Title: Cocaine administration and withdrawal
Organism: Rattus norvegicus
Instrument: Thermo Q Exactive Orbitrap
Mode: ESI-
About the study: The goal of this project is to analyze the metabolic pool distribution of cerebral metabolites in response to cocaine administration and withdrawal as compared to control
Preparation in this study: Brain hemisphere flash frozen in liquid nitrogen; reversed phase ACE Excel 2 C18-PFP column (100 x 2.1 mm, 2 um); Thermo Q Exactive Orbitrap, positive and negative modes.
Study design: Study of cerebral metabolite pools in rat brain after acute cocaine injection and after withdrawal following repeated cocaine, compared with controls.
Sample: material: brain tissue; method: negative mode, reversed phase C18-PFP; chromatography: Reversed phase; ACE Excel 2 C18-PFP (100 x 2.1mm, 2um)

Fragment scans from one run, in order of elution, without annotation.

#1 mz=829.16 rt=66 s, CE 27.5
{"mz": [341.00, 342.03, 383.15, 424.88, 442.79, 485.15, 486.05, 502.99, 504.09, 545.14, 546.33, 586.97, 588.06, 604.94, 605.99, 665.07, 666.07, 707.16, 708.14, 749.03, 750.15, 766.97, 767.99], "h": [11, 4, 4, 5, 5, 4, 2, 49, 32, 7, 6, 9, 10, 14, 8, 100, 80, 6, 7, 13, 24, 12, 15]}

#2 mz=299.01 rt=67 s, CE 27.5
{"mz": [166.93], "h": [100]}

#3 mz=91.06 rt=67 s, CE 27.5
{"mz": [59.04, 70.97, 89.05, 90.97], "h": [6, 8, 4, 100]}

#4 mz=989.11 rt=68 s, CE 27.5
{"mz": [323.18, 502.74, 545.17, 586.99, 604.62, 665.00, 707.19, 749.07, 766.85, 827.07, 869.35, 911.14, 928.98], "h": [20, 11, 4, 10, 4, 43, 14, 16, 6, 100, 5, 5, 6]}

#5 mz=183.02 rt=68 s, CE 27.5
{"mz": [165.00], "h": [100]}

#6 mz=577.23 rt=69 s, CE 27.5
{"mz": [178.94, 221.00, 233.01, 280.88, 300.17, 310.82, 323.18, 340.94, 383.11, 384.20, 397.31, 398.23, 415.14, 424.97, 442.84, 487.92, 559.19], "h": [22, 18, 3, 4, 5, 2, 3, 15, 100, 10, 30, 3, 9, 3, 10, 2, 2]}

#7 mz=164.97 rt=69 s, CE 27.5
{"mz": [121.08, 136.91, 138.00, 149.04, 164.96], "h": [3, 84, 5, 7, 100]}

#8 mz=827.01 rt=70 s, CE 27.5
{"mz": [340.91, 383.18, 442.89, 485.15, 502.96, 545.20, 586.47, 587.11, 604.26, 605.01, 629.27, 647.41, 664.53, 665.15, 707.37, 736.94, 749.19, 766.42, 767.04, 808.47, 809.13], "h": [13, 27, 17, 42, 62, 24, 3, 26, 2, 12, 2, 4, 11, 100, 16, 3, 93, 4, 16, 6, 29]}

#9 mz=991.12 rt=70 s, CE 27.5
{"mz": [383.17, 384.16, 485.13, 486.16, 605.04, 606.17, 665.06, 666.04, 707.26, 708.29, 749.29, 750.22, 766.95, 768.03, 827.18, 828.13, 869.65, 870.27, 911.07, 912.04, 929.89], "h": [5, 4, 52, 46, 10, 17, 27, 50, 4, 7, 10, 19, 2, 7, 30, 100, 5, 12, 6, 36, 14]}

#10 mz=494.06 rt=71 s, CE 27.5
{"mz": [143.09, 161.01, 169.09, 194.14, 228.16, 240.04, 269.32, 276.19, 277.15, 325.31, 340.85, 372.43, 404.25, 405.14, 413.02, 429.34, 434.28, 449.11, 450.40, 455.15, 464.02, 469.97, 485.14], "h": [17, 100, 3, 5, 16, 2, 2, 26, 11, 3, 6, 2, 3, 3, 15, 2, 45, 21, 12, 66, 52, 4, 38]}

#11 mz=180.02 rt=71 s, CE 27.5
{"mz": [92.99, 118.95, 136.13, 162.94, 180.03], "h": [11, 11, 12, 100, 20]}

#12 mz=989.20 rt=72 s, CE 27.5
{"mz": [340.95, 383.09, 442.88, 485.23, 502.45, 503.15, 545.20, 574.90, 586.92, 604.38, 605.06, 647.18, 664.98, 707.35, 748.99, 767.03, 826.97, 869.31, 910.54, 911.24, 929.07], "h": [2, 5, 4, 37, 3, 14, 9, 4, 3, 4, 20, 4, 100, 11, 29, 10, 94, 8, 3, 26, 9]}
